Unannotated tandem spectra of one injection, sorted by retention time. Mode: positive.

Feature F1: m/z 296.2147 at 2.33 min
big peaks [over 50%]: [296.2188]
mid-size peaks [10 to 50%]: [86.0976 158.1276 194.9837 225.1506 262.0383]
small peaks [up to 10%]: [98.0960 105.0476 117.0688 120.0805 121.0639 130.0519 140.9985 167.0716 171.1026 179.9717 182.1540 191.0302 216.1181 221.0753 221.1203 227.1105 233.0047 242.1850 244.0976 246.9737 250.9355 267.1317 268.9487 270.8920 272.1899 273.0645 274.2014 276.0748 283.6963 294.1668]

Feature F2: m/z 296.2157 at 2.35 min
big peaks [over 50%]: [296.2159]
mid-size peaks [10 to 50%]: [129.0903 158.1127 233.9726 247.9807 250.9380]
small peaks [up to 10%]: [88.0748 95.0459 102.0509 116.0691 121.0983 137.0760 142.1218 164.0208 164.0960 165.0743 186.0879 193.0615 198.1784 215.1079 217.0042 223.1240 225.0900 226.8812 235.0863 238.1745 239.1808 245.0532 254.1092 254.1645 267.1891 277.1393 277.2109 279.2231 279.7696 287.1460]

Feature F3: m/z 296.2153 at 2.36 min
big peaks [over 50%]: [296.2145]
mid-size peaks [10 to 50%]: [86.0980 238.1734]
small peaks [up to 10%]: [84.9570 98.9872 116.0634 121.0874 132.9301 136.0759 139.0741 141.1053 142.1285 150.0690 151.1089 152.1425 156.1324 158.1174 168.1373 177.0156 198.1845 209.0936 218.0568 221.1334 225.1545 228.0482 239.0589 248.1533 259.0519 261.1376 265.1246 271.9910 274.0555 294.2753]

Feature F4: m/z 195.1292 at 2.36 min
big peaks [over 50%]: [135.0424]
mid-size peaks [10 to 50%]: [77.0446 79.0545 95.0483 100.0752 109.9600 118.9507 122.0871 124.0750 125.0821 126.0913 131.0471 131.9420 132.9814 134.0474 153.0611 160.0715 170.9610 174.9726 175.0649 176.0286 188.9728 189.1353 190.9901 195.1303]

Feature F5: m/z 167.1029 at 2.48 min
big peaks [over 50%]: [84.9591 167.1037]
mid-size peaks [10 to 50%]: [143.9949]
small peaks [up to 10%]: [98.9750 120.0426 124.0816 125.0912 126.9965 144.0809 146.9973 154.0270 161.9685 162.0054]

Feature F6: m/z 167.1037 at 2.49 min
big peaks [over 50%]: [84.9595 143.9975 167.1048]
mid-size peaks [10 to 50%]: [125.9855 147.0832 151.0098 162.0076]
small peaks [up to 10%]: [116.9919 120.9797 122.0498 124.0879 126.9649 138.9819 139.9797 150.0598 153.0076 156.9981 164.9830 165.0697]

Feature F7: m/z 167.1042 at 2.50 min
big peaks [over 50%]: [167.1027]
mid-size peaks [10 to 50%]: [84.9588 102.9685 120.9796 125.9848 143.9983 162.0068]
small peaks [up to 10%]: [82.0251 116.9641 124.0871 126.9763 134.0208 143.9762 156.9552]

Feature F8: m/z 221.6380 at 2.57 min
big peaks [over 50%]: [107.0496]
mid-size peaks [10 to 50%]: [121.0643 206.1227]
small peaks [up to 10%]: [84.0762 84.9669 100.0716 108.0576 136.9507 141.1037 156.1034 163.0376 165.0639 171.1367 178.1179 186.0067 187.1101 188.1768 195.1142 198.1234 198.9615 205.9746 218.0760]

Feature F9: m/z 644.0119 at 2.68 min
big peaks [over 50%]: [644.0140]
mid-size peaks [10 to 50%]: [238.9824]
small peaks [up to 10%]: [107.0472 136.0785 140.0725 192.0906 304.1444 355.1300 364.9507 389.2979 390.0867 391.8073 395.2260 409.0130 414.0409 418.1590 425.1585 426.9910 436.4054 448.3051 458.1150 475.0719 485.0943 485.2917 490.1408 492.2469 512.0858 515.2560 526.8049 537.2205 548.7950 555.0991 573.8354 574.8063 582.2305 584.8317]

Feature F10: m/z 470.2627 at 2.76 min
big peaks [over 50%]: [101.0719 183.1139 243.1337 260.1596 339.1649]
mid-size peaks [10 to 50%]: [155.1148 163.0493 170.0774 184.1175 192.0284 197.1285 198.1358 211.1065 217.0782 235.1120 242.1482 261.1701 311.1730 319.9483 327.9554 339.0894 340.0651 340.1657 352.1136 364.8289 425.2630 427.3212 452.2422 453.2540 467.7240]
small peaks [up to 10%]: [84.0518 141.0686 210.1092 249.0349 389.9927 391.2154]

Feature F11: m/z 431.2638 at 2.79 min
big peaks [over 50%]: [431.2645]
mid-size peaks [10 to 50%]: [166.0860 229.1472 307.1886]
small peaks [up to 10%]: [122.9761 168.1013 180.1088 193.0935 195.1161 198.9151 202.1002 227.1761 240.9911 244.1067 249.2195 254.0327 261.0444 263.1039 268.9418 286.1512 288.9533 289.1871 290.1063 292.0033 292.1624 307.1208 307.1468 325.8987 328.0767 332.9153 337.9246 356.1499 360.0185 371.1884 374.8772 396.0015]

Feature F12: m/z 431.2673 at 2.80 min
big peaks [over 50%]: [431.2641]
mid-size peaks [10 to 50%]: [195.1107 307.1887 308.1935]
small peaks [up to 10%]: [112.0760 116.0715 145.0666 146.1178 159.0769 166.0727 169.1298 173.1284 175.0799 201.1405 227.1359 229.1532 231.1679 239.0353 253.0593 262.1903 292.0814 294.0405 303.1164 312.7814 323.0027 329.1586 338.8840 341.2728 350.0596 351.9944 352.4330 361.1981 373.2295 397.9990 409.0280 412.0157]

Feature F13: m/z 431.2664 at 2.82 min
big peaks [over 50%]: [431.2646]
mid-size peaks [10 to 50%]: [86.0962 195.1137 253.1521 267.1359 267.1712 273.0984 283.1085 307.1889 385.1132]
small peaks [up to 10%]: [136.0803 146.0842 166.0670 171.1471 181.0934 244.0428 247.0216 247.1468 250.1340 252.9919 261.1811 274.1140 291.1733 308.2000 310.9335 315.1252 332.6841 337.2018 347.1982 356.8694 375.9925 397.1967 400.1293 410.6628 410.9646 411.2949]

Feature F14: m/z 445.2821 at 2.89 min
big peaks [over 50%]: [321.2044 445.2818]
mid-size peaks [10 to 50%]: [132.0966 175.1071 180.0993 185.1615 189.1474 193.0933 195.1148 201.1188 221.1277 229.1559 234.0815 270.1277 279.1734 301.9840 303.1691 316.1860 382.0253 405.4718 413.0343 443.1773]
small peaks [up to 10%]: [167.0929 224.9836 229.1310 237.0216 242.0281 302.1515 304.9526 320.1973 326.0573 353.0592 381.9348 391.0840 391.3286 422.7949]

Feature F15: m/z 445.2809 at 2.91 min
big peaks [over 50%]: [445.2809]
mid-size peaks [10 to 50%]: [321.2071 322.2122]
small peaks [up to 10%]: [104.0469 121.0675 162.1125 181.1059 182.1080 194.1087 201.1359 203.0289 206.9319 221.1282 232.1387 237.1134 274.9412 276.2128 277.0620 292.9324 296.8988 309.0022 314.0344 329.0127 339.9940 343.1528 345.0263 346.1972 355.2517 369.0381 379.0217 379.9797 380.2260 400.1587 442.1683 442.2047 442.7234]

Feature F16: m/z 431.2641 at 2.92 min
big peaks [over 50%]: [431.2659]
mid-size peaks [10 to 50%]: [307.1892]
small peaks [up to 10%]: [86.0995 118.0007 124.0782 125.0600 130.0581 143.0838 146.0612 159.0068 159.0912 175.1478 180.1018 187.0256 195.1133 202.0397 207.1059 207.2226 221.1298 225.0225 255.0721 260.0942 271.1360 301.1316 303.1761 308.1922 366.1736 367.0422 367.7214 372.3852 372.4583 402.2306 405.0891 408.0678 412.2387 429.1664]

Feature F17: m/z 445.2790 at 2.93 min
big peaks [over 50%]: [445.2807]
mid-size peaks [10 to 50%]: [114.0892 121.0675 143.9893 146.0708 149.1149 207.1137 221.1287 248.1045 275.9660 320.1906 321.2036 322.2220 324.2089 358.0147]
small peaks [up to 10%]: [84.0803 120.0737 141.0985 145.1000 148.0763 167.9666 179.0992 185.0181 216.0093 221.1025 233.1576 249.1688 276.2016 290.9893 297.6780 322.9129 380.6641 385.2148 409.2467 410.1989 424.6604]

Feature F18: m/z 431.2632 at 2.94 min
big peaks [over 50%]: [431.2619]
mid-size peaks [10 to 50%]: [160.0749 301.1307 307.1855 421.9665]
small peaks [up to 10%]: [115.0184 117.0661 121.0998 149.0328 162.0915 166.0842 196.8727 199.1149 201.0351 207.1098 227.0609 239.0970 260.1714 267.1783 274.0630 280.2316 303.1209 314.0280 316.1773 324.1726 339.0328 370.8795 376.0337 376.1999 377.0484 389.8769 395.2346 408.4590 409.9673 411.3061 416.5049]

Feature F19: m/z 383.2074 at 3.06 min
big peaks [over 50%]: [259.1303]
mid-size peaks [10 to 50%]: [258.1211 260.1332 383.2060]
small peaks [up to 10%]: [84.0796 120.0790 130.0464 135.0970 139.0521 170.0732 185.0920 186.1055 187.1045 198.1022 199.1115 200.1133 201.1109 210.0199 216.0841 220.9765 224.9987 242.0904 244.1389 253.0826 258.0404 259.0696 259.7337 260.0596 261.1312 266.1119 269.9423 314.1407 339.1615 351.2627 375.1781 380.8395]

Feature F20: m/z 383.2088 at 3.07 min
big peaks [over 50%]: [259.1324 383.2055]
mid-size peaks [10 to 50%]: [186.1008 260.1289]
small peaks [up to 10%]: [120.0813 132.0799 133.0861 155.0632 156.0808 163.0633 168.0654 171.0866 183.0901 187.1037 195.1469 199.1065 200.1219 201.1167 202.1143 203.0638 206.9019 212.1198 214.1374 244.1055 245.1077 253.0930 258.1193 259.0588 261.1360 274.8951 321.0991 326.9832 331.1995 351.0254 360.0463 380.6831]

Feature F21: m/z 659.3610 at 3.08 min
big peaks [over 50%]: [228.1017 229.1531 659.3575]
mid-size peaks [10 to 50%]: [157.0617 175.0557 185.0949 195.1290 199.1092 217.8416 226.1572 230.1602 231.0520 313.1830 337.1545 357.0611 430.8272 431.1999 431.4437 435.1883 442.2134 458.2593 469.5403 471.3241 472.2821 481.0846 493.2713 548.0665 556.5055 559.9202 560.3006 590.9869 616.6337 629.3901 637.1987 640.1675 650.8550]

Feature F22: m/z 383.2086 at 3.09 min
big peaks [over 50%]: [259.1320 383.2079]
mid-size peaks [10 to 50%]: [260.1306]
small peaks [up to 10%]: [97.1088 113.0195 134.0656 144.0834 171.0787 177.0092 183.0901 184.0923 185.0966 186.1005 187.1053 187.1284 191.0618 200.1187 213.1207 214.1336 215.1416 221.1183 243.1097 244.1125 254.0880 258.1255 259.0274 261.1397 307.1456 319.1416 324.0085 327.1704 340.0970 347.9698 350.0263 350.6789 381.1733]

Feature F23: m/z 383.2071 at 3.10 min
big peaks [over 50%]: [259.1313 383.2074]
mid-size peaks [10 to 50%]: [186.1111 260.1333]
small peaks [up to 10%]: [145.0822 164.0743 165.0428 168.0802 171.0471 171.0924 184.0881 185.0939 185.1243 190.0467 201.1152 215.1377 232.0593 242.0895 244.8435 247.1443 257.9470 258.1216 259.0913 259.2456 261.0871 261.1348 266.0710 293.9406 299.9395 328.9265 339.2144 342.1091 357.9175 365.7488 372.6510 381.2253]

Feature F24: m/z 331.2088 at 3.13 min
big peaks [over 50%]: [331.2087]
mid-size peaks [10 to 50%]: [149.0593 329.1920]
small peaks [up to 10%]: [107.0518 109.1005 125.9893 144.9999 167.0736 186.9892 203.0803 208.0965 212.9189 217.0705 224.0921 225.1705 242.2623 248.1112 253.0910 253.8381 260.0072 264.0889 267.9305 280.1604 281.0076 284.1232 291.9936 303.1944 305.0426 308.1483 311.1550 311.9499 317.1655 320.1605 325.0587 329.1602 329.2373]

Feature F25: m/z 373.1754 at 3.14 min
big peaks [over 50%]: [373.1764]
mid-size peaks [10 to 50%]: [124.9899 206.0481 290.1646 318.0096]
small peaks [up to 10%]: [102.0537 110.9732 114.9155 120.0795 125.0794 126.0914 132.0820 133.9719 156.9970 190.9601 204.0581 208.9236 236.0929 245.9288 247.0855 248.9113 250.1048 253.1478 256.9118 272.9643 273.1185 277.2018 292.1080 309.0038 317.1811 321.0677 331.1795 347.1861 348.1193 349.9896 352.6923]

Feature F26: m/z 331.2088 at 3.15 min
big peaks [over 50%]: [331.2092]
mid-size peaks [10 to 50%]: [149.0604 329.1924]
small peaks [up to 10%]: [116.0696 125.0346 151.1119 161.0054 168.0830 187.9916 189.1173 195.0141 200.0723 206.1202 209.1484 219.0390 220.0847 238.9102 239.1439 243.0085 243.1491 244.9743 262.2191 266.2737 268.3281 271.2151 273.1310 273.7847 283.2274 301.0482 304.9459 305.2183 311.1817 312.7985 316.9644 320.6952 324.1229]

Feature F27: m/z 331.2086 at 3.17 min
big peaks [over 50%]: [331.2092]
mid-size peaks [10 to 50%]: [149.0572 329.1952]
small peaks [up to 10%]: [95.0840 112.0876 138.1102 156.0744 159.1271 169.0984 179.0115 193.1723 198.9157 199.0733 201.1620 203.0348 210.0492 217.1358 232.9889 241.9794 247.0864 254.1114 262.9249 263.0645 263.0845 267.1613 269.0670 283.1386 300.1345 301.1600 310.1190 311.1443 313.1360 316.8897 326.0854 329.0533 329.1498]

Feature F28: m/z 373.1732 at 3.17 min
big peaks [over 50%]: [373.1777]
mid-size peaks [10 to 50%]: [204.0674 297.9885]
small peaks [up to 10%]: [86.0973 100.9708 103.0207 133.1049 136.0729 166.0528 179.1439 179.9899 182.0797 206.0380 207.0111 215.0222 215.9182 231.0451 232.0955 245.1802 245.9411 249.0444 253.9842 259.0565 271.9875 274.9827 282.8413 284.9228 291.0057 292.9466 316.0788 322.1786 326.8341 335.6638 337.9579 340.4026 355.1699]

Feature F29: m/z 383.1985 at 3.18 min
big peaks [over 50%]: [259.1311 383.2039]
mid-size peaks [10 to 50%]: [186.1022 258.1099 260.1075 260.1340 303.1302]
small peaks [up to 10%]: [105.0732 121.0641 139.0512 144.0827 157.1058 171.0846 193.1065 197.0744 197.1143 198.1008 199.0839 200.1159 201.1242 214.1306 228.0845 230.1524 243.1159 244.1259 246.1400 247.0796 258.0855 259.0745 270.2021 285.1168 307.0065 347.4167 358.1900 381.1551 381.1867]

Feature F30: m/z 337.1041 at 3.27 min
big peaks [over 50%]: [337.1042]
mid-size peaks [10 to 50%]: [124.0716 257.1299 303.1357]
small peaks [up to 10%]: [86.0967 94.0156 110.0591 123.0638 125.0792 142.0817 161.0377 166.0844 171.1472 173.0965 174.9752 184.0556 201.0511 206.1014 222.0353 222.1126 238.9248 240.0976 241.9892 258.1318 262.1646 268.7554 269.9774 280.0786 285.1219 286.0587 304.1416 317.1475 321.8531 325.1184 330.1979 331.2147]

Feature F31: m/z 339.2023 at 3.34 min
big peaks [over 50%]: [337.1025 339.2054]
mid-size peaks [10 to 50%]: [330.6940]
small peaks [up to 10%]: [96.0796 108.0853 110.0587 120.0811 124.0733 125.0859 126.0922 129.0997 147.0617 168.0966 185.1162 198.1686 206.0949 207.0273 217.0715 223.0956 241.9831 244.0858 245.2148 274.0979 297.1867 302.3319 306.0279 310.1674 321.0780 322.6517 330.1928 337.1756 337.2658]

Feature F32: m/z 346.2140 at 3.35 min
big peaks [over 50%]: [346.2108]
mid-size peaks [10 to 50%]: [86.0949 124.0742 293.2105 303.1387]
small peaks [up to 10%]: [84.0768 136.0755 163.1198 168.1010 169.0893 215.0999 218.0696 219.0547 222.1317 227.1222 239.1246 241.0213 245.0692 250.8547 252.1456 253.1604 256.1502 260.0949 270.0258 273.1650 276.1885 285.0391 286.1267 287.1219 303.1757 322.1058 330.1484 337.9567 341.1653 341.6520 343.1639]

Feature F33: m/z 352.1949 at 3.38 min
big peaks [over 50%]: [164.0715 182.0807]
mid-size peaks [10 to 50%]: [124.0745 136.0743 183.0836]
small peaks [up to 10%]: [85.9025 124.9346 125.0770 127.0589 130.0618 163.0857 163.9343 165.0768 177.0167 182.0200 184.0916 196.0116 226.0972 227.0453 251.1388 252.0722 255.0924 255.9456 256.0582 260.1918 263.1673 288.1342 288.1577 289.1617 305.9529 308.1987 317.0725 329.0542 332.1991 346.0573 350.6804]

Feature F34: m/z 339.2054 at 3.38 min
big peaks [over 50%]: [337.1045 339.2035]
mid-size peaks [10 to 50%]: [124.0742 277.1654 330.2068 330.6904]
small peaks [up to 10%]: [125.0770 126.0909 153.0686 162.0991 166.0885 173.1286 190.1453 195.0207 197.1031 210.1152 226.0498 253.1451 255.1750 264.0574 268.1581 273.1544 277.8412 278.1497 279.1343 290.1020 297.1668 317.9386 322.1898 324.2178 331.1841 331.2071 337.0004]

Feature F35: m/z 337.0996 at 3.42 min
big peaks [over 50%]: [337.1039]
small peaks [up to 10%]: [75.0648 124.0762 125.0683 128.0560 130.0347 134.0103 159.0201 163.1441 187.1089 201.0065 210.1129 217.1283 226.1294 228.1482 228.8935 229.0923 234.0633 237.0357 244.9801 275.1400 276.9118 279.1132 295.1941 299.0893 300.8508 303.1443 308.9260 314.0223 317.0904 317.1268 319.1123 321.2018 330.6965 333.1749 335.1710]

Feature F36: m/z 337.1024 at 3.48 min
big peaks [over 50%]: [337.1039]
small peaks [up to 10%]: [80.9456 124.0735 136.0622 148.0541 168.0971 182.0575 189.0310 194.9872 209.0645 215.0226 220.0940 231.0302 243.1516 248.2036 257.1295 260.1442 266.9782 268.0965 275.1468 275.9888 278.0815 307.1487 307.8552 308.0232 313.9886 316.1691 318.1653 318.9789 328.1894 329.1943 331.2325 335.0551]

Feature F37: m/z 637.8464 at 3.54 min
big peaks [over 50%]: [229.1548]
mid-size peaks [10 to 50%]: [120.0776 185.1652 197.0136 209.0928 226.1116 230.1520 261.1591 287.2137 317.1512 326.2162 333.1498 346.9383 355.1609 358.1925 359.2018 387.2082 413.1569 491.3343 498.2299 523.7559 525.1648 532.8605 545.3114 546.5273 577.6750 583.3077 584.3026 610.1247 613.0481 636.2614]
small peaks [up to 10%]: [87.0977 130.9686 175.1385 227.1224 530.9087]

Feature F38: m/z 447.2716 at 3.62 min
big peaks [over 50%]: [447.2717]
small peaks [up to 10%]: [85.0615 86.0954 95.9526 105.0634 119.0481 124.0772 132.1001 142.0802 165.1110 166.9973 180.9799 181.0245 182.0825 213.0044 265.9769 285.1399 296.0874 304.0055 305.3707 321.8592 323.1577 325.1532 325.9635 352.1606 359.2579 377.0512 378.2017 379.0335 403.9945 406.0946 409.2823 415.0111 418.4437 426.6883 430.4433]

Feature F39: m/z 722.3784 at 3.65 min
big peaks [over 50%]: [722.3726]
mid-size peaks [10 to 50%]: [245.0553 253.1095 265.1179 267.9237 424.3742 457.2208 461.1586 471.2583 474.2223 475.2304 494.5546 500.5070 502.2258 506.7710 528.1323 529.2181 559.5481 565.2392 566.1540 572.2916 576.8195 621.9571 635.0637 719.3107 719.4087 720.3199 720.3627]
small peaks [up to 10%]: [306.1356 348.8438 370.1756 397.0914 499.2119 583.1284 613.1208 656.3642]

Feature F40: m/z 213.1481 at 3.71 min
big peaks [over 50%]: [213.1446]
mid-size peaks [10 to 50%]: [84.9638 125.9846 187.0421 195.1416 198.9837]
small peaks [up to 10%]: [94.0643 102.9721 107.0338 125.1109 136.0559 138.0442 143.9921 170.9577 171.9974 172.0334 175.0060 178.0406 181.0095 190.9644 193.9948 199.7850 200.1416]

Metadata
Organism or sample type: Homo sapiens
Acquired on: impact
Preparation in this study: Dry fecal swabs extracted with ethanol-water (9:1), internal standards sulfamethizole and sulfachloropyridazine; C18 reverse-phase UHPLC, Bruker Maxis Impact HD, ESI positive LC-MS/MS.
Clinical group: healthy
Material: feces
Time: day 24
Extract: ethanol-water (9:1)
Method: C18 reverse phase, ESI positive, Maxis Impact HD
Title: Malawi Legume Study
Keywords: Stool, metabolomics
